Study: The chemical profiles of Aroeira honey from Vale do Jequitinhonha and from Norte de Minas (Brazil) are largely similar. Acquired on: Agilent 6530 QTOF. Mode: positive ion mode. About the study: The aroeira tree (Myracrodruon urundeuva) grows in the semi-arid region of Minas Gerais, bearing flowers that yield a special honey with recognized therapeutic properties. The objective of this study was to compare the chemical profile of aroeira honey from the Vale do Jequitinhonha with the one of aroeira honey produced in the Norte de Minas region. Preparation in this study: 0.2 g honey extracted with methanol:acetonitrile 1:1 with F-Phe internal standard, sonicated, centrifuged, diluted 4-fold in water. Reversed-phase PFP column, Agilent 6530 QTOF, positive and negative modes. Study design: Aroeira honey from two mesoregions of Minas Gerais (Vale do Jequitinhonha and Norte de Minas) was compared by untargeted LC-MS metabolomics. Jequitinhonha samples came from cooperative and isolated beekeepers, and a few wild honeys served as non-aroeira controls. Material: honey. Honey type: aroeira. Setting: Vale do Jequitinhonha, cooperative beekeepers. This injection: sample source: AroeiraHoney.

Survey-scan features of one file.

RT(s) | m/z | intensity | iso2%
412 | 127.075 | 1.2e3 | -
412 | 173.106 | 4.3e3 | -
412 | 148.075 | 2.3e3 | -
412 | 134.060 | 2.0e3 | -
412 | 122.966 | 1.5e3 | -
413 | 252.123 | 1.2e3 | -
413 | 501.157 | 1.2e3 | -
414 | 158.060 | 4.7e3 | -
414 | 173.108 | 3.3e3 | -
414 | 234.112 | 2.2e3 | -
414 | 157.075 | 2.1e3 | -
414 | 248.128 | 1.6e3 | -
414 | 347.125 | 1.1e3 | -
414 | 217.104 | 3.8e3 | -
414 | 188.071 | 1.5e3 | -
414 | 192.066 | 1.5e3 | -
414 | 162.091 | 1.2e3 | -
414 | 140.955 | 1.1e3 | -
415 | 136.075 | 3.4e3 | -
415 | 262.107 | 1.8e3 | -
415 | 262.145 | 1.7e3 | -
415 | 205.096 | 1.5e3 | -
415 | 247.108 | 1.2e3 | -
415 | 127.072 | 1.3e3 | -
416 | 131.929 | 4.4e3 | -
416 | 190.087 | 1.8e3 | -
416 | 174.058 | 1.3e3 | -
416 | 343.129 | 1.1e3 | -
416 | 177.102 | 2.0e3 | -
416 | 393.294 | 1.7e3 | -
417 | 126.949 | 1.5e3 | -
418 | 333.106 | 1.3e3 | -
418 | 347.127 | 1.1e3 | -
418 | 349.176 | 3.0e3 | -
418 | 294.133 | 2.7e3 | -
418 | 204.101 | 1.8e3 | -
418 | 339.156 | 1.8e3 | -
419 | 250.105 | 2.2e3 | -
419 | 401.192 | 1.2e3 | -
419 | 153.134 | 1.1e3 | -
